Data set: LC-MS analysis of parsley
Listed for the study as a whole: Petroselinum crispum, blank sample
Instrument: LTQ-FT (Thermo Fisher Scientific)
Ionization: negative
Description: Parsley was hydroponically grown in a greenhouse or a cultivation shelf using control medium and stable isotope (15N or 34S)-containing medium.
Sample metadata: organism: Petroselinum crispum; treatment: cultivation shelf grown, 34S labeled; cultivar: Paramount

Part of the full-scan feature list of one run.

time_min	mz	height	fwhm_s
11.35	994.520	2.8e4	9
11.35	450.509	2.7e4	35
11.35	502.506	2.7e4	33
11.35	840.148	2.7e4	27
11.35	368.507	2.6e4	15
11.35	1129.431	2.6e4	40
11.35	674.489	2.5e4	39
11.35	482.428	2.4e4	29
11.35	345.475	2.4e4	15
11.35	449.944	2.2e4	37
11.35	480.171	2.2e4	44
11.35	481.781	2.1e4	31
11.35	394.859	2.0e4	11
11.35	350.851	2.0e4	9
11.35	449.382	1.9e4	47
11.35	1118.876	1.9e4	42
11.35	554.732	1.9e4	9
11.35	180.930	1.7e4	9
11.35	606.703	1.6e4	9
11.35	957.128	1.6e4	19
11.35	450.226	1.5e4	41
11.39	672.939	2.3e4	9
11.39	345.469	2.2e4	41
11.39	749.430	1.9e4	51
11.42	278.908	2.0e4	11
11.46	225.061	4.2e4	6
11.46	963.545	1.3e4	16
11.49	644.029	1.4e4	14
11.53	284.099	5.6e4	8
11.53	225.062	5.3e4	14
11.56	606.074	7.5e4	21
11.56	215.033	2.4e4	10
11.56	229.023	2.1e4	8
11.60	312.094	3.6e4	10
11.60	333.059	2.8e4	12
11.60	269.051	2.4e4	12
11.60	495.112	2.4e4	14
11.60	365.940	1.2e4	10
11.63	303.023	3.8e4	8
11.63	416.036	2.8e4	8
11.63	265.068	2.4e4	8
11.63	225.061	2.1e4	10
11.63	401.000	1.3e4	8
11.66	325.125	4.4e4	11
11.66	488.125	2.8e4	9
11.66	277.115	2.3e4	9
11.66	526.082	2.3e4	8
11.66	316.055	2.0e4	9
11.66	145.061	1.8e4	20
11.66	474.146	1.6e4	11
11.66	230.007	1.5e4	8
11.66	343.020	1.3e4	11
11.69	601.138	4.1e4	9
11.69	278.099	3.1e4	16
11.69	434.038	2.2e4	18
11.69	455.051	1.5e4	11
11.69	405.091	1.3e4	12
11.72	453.065	5.2e4	12
11.72	501.157	2.9e4	16
11.72	329.087	2.8e4	22
11.72	245.025	2.0e4	9
11.72	491.021	1.5e4	11
11.72	763.190	1.3e4	10
11.75	615.117	3.4e4	14
11.75	690.950	2.5e4	16
11.78	487.178	5.1e4	18
11.78	235.057	4.3e4	23
11.78	924.396	1.5e4	8
11.82	291.127	2.9e4	12
11.82	191.067	2.8e4	10
11.82	1021.476	2.7e4	9
11.82	875.406	2.5e4	10
11.82	948.442	2.0e4	8
11.82	802.372	1.9e4	8
11.82	1021.977	1.5e4	10
11.82	368.509	1.4e4	21
11.82	491.119	1.4e4	14
11.82	502.513	1.4e4	18
11.82	1095.013	1.3e4	10
11.82	1168.049	1.3e4	9
11.82	345.478	1.3e4	25
11.86	851.361	1.6e4	10
11.86	474.197	1.4e4	13
11.89	235.057	3.9e4	11
11.89	294.167	3.2e4	11
11.89	381.199	2.8e4	9
11.89	145.062	2.5e4	17
11.89	191.067	2.4e4	17
11.89	492.207	2.3e4	11
11.89	292.128	1.5e4	14
11.89	789.657	1.5e4	18
11.89	718.217	1.4e4	13
11.89	392.143	1.2e4	9
11.92	346.138	4.5e4	11
11.92	338.157	4.2e4	11
11.92	741.375	1.7e4	9
11.92	348.124	1.6e4	11
11.92	494.212	1.5e4	9
11.92	269.088	1.3e4	13
11.96	292.115	7.0e4	7
11.96	385.146	6.1e4	13
11.96	359.083	1.9e4	13
11.96	444.115	1.4e4	11
12.00	146.045	3.5e4	7
12.00	329.073	3.3e4	11
12.00	339.141	2.3e4	9
12.00	690.971	2.0e4	19
12.00	195.050	1.9e4	12
12.04	416.141	7.6e4	16
12.04	269.051	4.5e4	10
12.04	293.099	3.9e4	8
12.04	279.048	3.4e4	6
12.04	445.099	2.8e4	8
12.04	330.071	1.9e4	16
12.04	494.175	1.5e4	8
12.07	565.047	4.9e4	17
12.07	453.065	2.9e4	14
12.07	337.054	1.8e4	19
12.07	277.033	1.7e4	10
12.10	225.061	4.3e4	16
12.10	331.055	3.3e4	13
12.10	391.109	2.2e4	15
12.10	615.118	2.2e4	14
12.10	367.064	2.0e4	28
12.13	146.046	7.5e4	13
12.13	245.043	5.5e4	22
12.13	606.074	2.9e4	23
12.13	464.058	2.9e4	7
12.13	602.142	1.9e4	9
12.13	325.164	1.6e4	20
12.16	355.088	7.6e4	19
12.16	439.086	5.4e4	15
12.16	487.178	3.8e4	27
12.16	314.109	2.7e4	13
12.16	482.427	1.6e4	14
12.16	329.123	1.3e4	11
12.19	399.127	6.1e4	18
12.19	217.049	5.8e4	15
12.19	217.048	4.1e4	15
12.19	293.064	2.7e4	16
12.19	328.120	2.5e4	13
12.19	401.124	2.4e4	13
12.19	146.046	2.1e4	13
12.19	518.144	1.6e4	19
12.19	425.195	1.3e4	25
12.22	614.191	3.6e4	20
12.22	552.772	3.1e4	32
12.22	405.124	2.4e4	11
12.22	219.046	2.0e4	20
12.22	595.211	1.8e4	10
12.25	413.132	3.5e4	13
12.25	348.113	3.5e4	11
12.25	614.157	3.1e4	25
12.25	368.497	2.2e4	13
12.25	562.199	1.9e4	13
12.25	407.141	1.7e4	20
12.29	356.120	7.2e4	18
12.29	228.080	5.5e4	11
12.29	227.075	4.8e4	18
12.29	690.936	3.6e4	22
12.29	614.166	3.5e4	20
12.29	482.128	3.5e4	18
12.29	552.747	2.9e4	9
12.29	310.114	2.8e4	16
12.29	368.502	2.2e4	16
12.29	345.471	2.0e4	27
12.29	555.138	1.9e4	13
12.29	323.978	1.5e4	7
12.29	528.133	1.4e4	10
12.29	680.225	1.3e4	7
12.29	519.965	1.2e4	40
12.32	518.169	3.5e4	12
12.32	461.151	2.5e4	11
12.32	489.123	2.1e4	10
12.32	219.045	1.6e4	18
12.32	345.479	1.4e4	20
12.35	255.072	6.1e4	18
12.35	281.035	5.9e4	23
12.35	237.061	4.9e4	16
12.35	614.174	3.8e4	5
12.35	307.043	3.3e4	14
12.35	239.077	2.9e4	14
12.35	443.088	2.4e4	12
12.35	688.170	2.2e4	7
12.35	269.088	1.4e4	9
12.37	433.120	6.6e4	15
12.37	421.156	6.3e4	12
12.37	225.062	6.2e4	16
12.37	405.125	5.3e4	22
12.37	579.178	4.4e4	22
12.37	437.151	3.2e4	10
12.37	685.099	2.1e4	10
12.37	273.045	1.7e4	10
12.37	623.167	1.4e4	13
12.40	945.271	6.5e4	7
12.40	677.118	6.3e4	10
12.40	299.062	4.8e4	14
12.40	237.062	4.5e4	13
12.40	343.124	4.3e4	15
12.40	574.178	4.2e4	8
12.40	447.136	3.5e4	16
12.40	1192.341	3.5e4	7
12.40	209.067	3.3e4	12
12.40	1105.517	2.9e4	44
12.40	644.182	2.0e4	14
12.40	588.175	1.9e4	13
12.40	763.190	1.8e4	17
12.40	357.104	1.7e4	33
12.43	750.211	7.2e4	33
12.43	747.095	6.4e4	35
12.43	1154.380	5.3e4	15
12.43	743.246	3.7e4	9
12.43	1135.285	3.3e4	11
12.43	559.454	2.7e4	22
12.43	516.235	2.7e4	37
12.43	977.293	2.6e4	14
12.43	711.184	2.4e4	18
12.43	847.294	2.4e4	13
12.43	482.427	2.4e4	20
12.43	481.781	2.1e4	20
12.43	731.245	1.6e4	13
12.43	574.679	1.4e4	13
12.46	967.431	6.7e4	35
12.46	699.220	6.5e4	18
12.46	859.257	5.5e4	14
12.46	1053.835	4.8e4	8
12.46	479.853	4.2e4	33
12.46	518.467	4.2e4	31
12.46	636.199	4.0e4	17
12.46	613.696	3.8e4	31
12.46	633.129	3.5e4	14
12.46	749.210	3.4e4	9
12.46	560.762	3.2e4	35
12.46	581.193	3.1e4	28
12.46	632.205	3.0e4	15
12.46	646.069	3.0e4	14
12.46	1228.378	2.9e4	10
12.46	519.590	2.6e4	33
12.46	697.203	2.6e4	16
12.46	179.056	2.6e4	13
12.46	975.293	2.6e4	11
12.46	905.282	2.5e4	8
12.46	701.161	2.1e4	18
12.46	1035.327	2.1e4	13
12.46	1119.325	2.0e4	11
12.46	564.280	1.9e4	29
12.46	449.382	1.9e4	33
12.46	896.266	1.6e4	13
12.46	960.971	1.6e4	41
12.46	517.472	1.5e4	20
12.49	1137.300	7.3e4	9
12.49	1056.321	7.2e4	13
12.49	1304.416	6.5e4	10
12.49	971.304	6.0e4	9
12.49	614.204	5.3e4	10
12.49	690.978	4.8e4	10
12.49	269.051	4.6e4	12
12.49	552.781	4.3e4	6
12.49	735.222	3.5e4	15
12.49	1308.407	3.4e4	10
12.49	1343.904	3.4e4	48
12.49	966.132	3.1e4	35
12.49	376.118	3.1e4	11
12.49	1143.368	3.0e4	11
12.49	1223.388	2.9e4	8
12.49	615.154	2.9e4	14
12.49	345.489	2.9e4	16
12.49	325.168	2.7e4	8
12.49	751.779	2.7e4	20
12.49	502.531	2.7e4	13
12.49	517.348	2.2e4	31
12.49	449.944	2.2e4	35
12.49	451.072	2.1e4	33
12.49	209.066	1.9e4	16
12.49	179.056	1.9e4	13
12.49	559.889	1.8e4	33
12.49	745.546	1.8e4	13
12.49	611.609	1.7e4	31
12.49	394.849	1.6e4	13
12.49	935.274	1.5e4	13
12.49	580.181	1.5e4	11
12.53	223.046	7.0e4	20
12.53	706.241	5.5e4	13
12.53	713.236	3.0e4	13
12.53	674.488	2.6e4	35
12.53	749.223	1.9e4	13
12.53	448.262	1.7e4	31
12.55	1245.403	7.7e4	13
12.55	943.256	5.2e4	17
12.55	1183.387	4.7e4	9
12.55	976.285	3.3e4	11
12.55	367.101	2.1e4	13
12.55	1154.292	2.1e4	9
12.55	228.081	1.3e4	15
12.59	689.190	7.5e4	9
12.59	331.088	6.9e4	13
12.59	679.216	5.2e4	13
12.59	1193.363	4.1e4	9
12.59	1107.291	4.1e4	13
12.59	1215.391	3.6e4	13
12.59	669.192	3.3e4	7
12.59	848.164	2.3e4	11
12.59	671.144	1.7e4	9
12.59	368.517	1.7e4	17
12.62	770.161	7.5e4	8
12.62	1171.280	6.2e4	8
12.62	403.109	2.0e4	17
12.62	317.109	1.5e4	15
12.65	272.062	6.8e4	14
12.65	242.052	6.6e4	11
12.65	694.108	2.1e4	12
12.65	702.090	1.6e4	8
12.68	1011.242	2.2e4	8
12.68	443.088	1.7e4	14
12.68	610.124	1.6e4	8
12.68	768.061	1.5e4	10
12.68	812.172	1.4e4	10
12.71	339.074	4.3e4	12
12.71	507.072	4.3e4	10
12.71	355.105	2.0e4	8
12.71	567.178	1.5e4	12
12.71	353.090	1.5e4	10
12.75	551.183	3.3e4	16
12.75	728.208	1.4e4	12
12.78	748.237	3.8e4	8
12.78	650.119	3.3e4	17
12.78	1009.227	2.3e4	6
12.78	519.157	2.1e4	8
12.78	811.236	1.8e4	17
12.78	608.108	1.4e4	12
12.81	441.072	6.9e4	8
12.81	565.162	6.6e4	8
12.81	1123.321	6.0e4	6
12.81	783.189	5.6e4	8
12.81	716.211	5.0e4	8
12.81	434.115	5.0e4	10
12.81	563.147	1.7e4	12
12.81	376.110	1.6e4	14
12.81	517.164	1.2e4	8
12.84	1241.403	7.6e4	6
12.84	1430.459	6.9e4	6
12.84	1075.827	6.7e4	6
12.84	904.266	6.2e4	6
12.84	958.338	4.8e4	8
12.84	951.306	3.4e4	8
12.84	487.178	3.3e4	8
12.84	829.295	3.2e4	8
12.84	207.051	2.9e4	47
12.84	721.198	1.3e4	54
12.88	759.241	3.0e4	12
12.88	181.072	2.4e4	39
12.91	562.516	2.1e4	54
12.91	402.089	2.1e4	14
12.91	460.651	1.3e4	14
12.94	615.798	2.9e4	50
12.94	502.518	2.2e4	44
12.94	728.218	1.7e4	33
12.94	450.790	1.6e4	50
12.94	729.139	1.3e4	21
12.98	1027.349	5.4e4	27
12.98	1124.129	5.2e4	52
12.98	677.028	4.9e4	50
12.98	535.152	4.7e4	17
12.98	614.186	3.8e4	29
12.98	483.075	2.9e4	50
12.98	789.674	2.5e4	43
12.98	404.116	2.2e4	19
12.98	404.089	1.9e4	21
12.98	345.486	1.9e4	17
12.98	325.161	1.8e4	27
12.98	921.284	1.8e4	23
12.98	404.087	1.7e4	21
12.98	564.281	1.6e4	31
12.98	341.104	1.4e4	29
12.98	394.839	1.4e4	38
12.98	405.623	1.4e4	11
13.01	964.837	7.4e4	48
13.01	962.256	7.0e4	48
13.01	967.433	6.3e4	48
13.01	959.688	5.0e4	48
13.01	404.092	4.0e4	16
13.01	675.756	3.8e4	50
13.01	690.956	3.7e4	33
13.01	613.696	2.7e4	52
13.01	966.134	2.5e4	50
13.01	377.086	2.2e4	27
13.01	450.508	2.2e4	50
13.01	1129.425	1.8e4	48
13.01	520.091	1.8e4	48
13.01	480.815	1.8e4	52
13.01	960.970	1.6e4	56
13.01	450.226	1.5e4	29
13.01	963.544	1.4e4	13
13.01	341.101	1.3e4	23
13.01	327.665	1.2e4	17
13.04	517.720	7.0e4	52
13.04	562.076	6.8e4	54
13.04	562.956	6.6e4	50
13.04	614.745	6.5e4	56
13.04	750.212	6.5e4	44
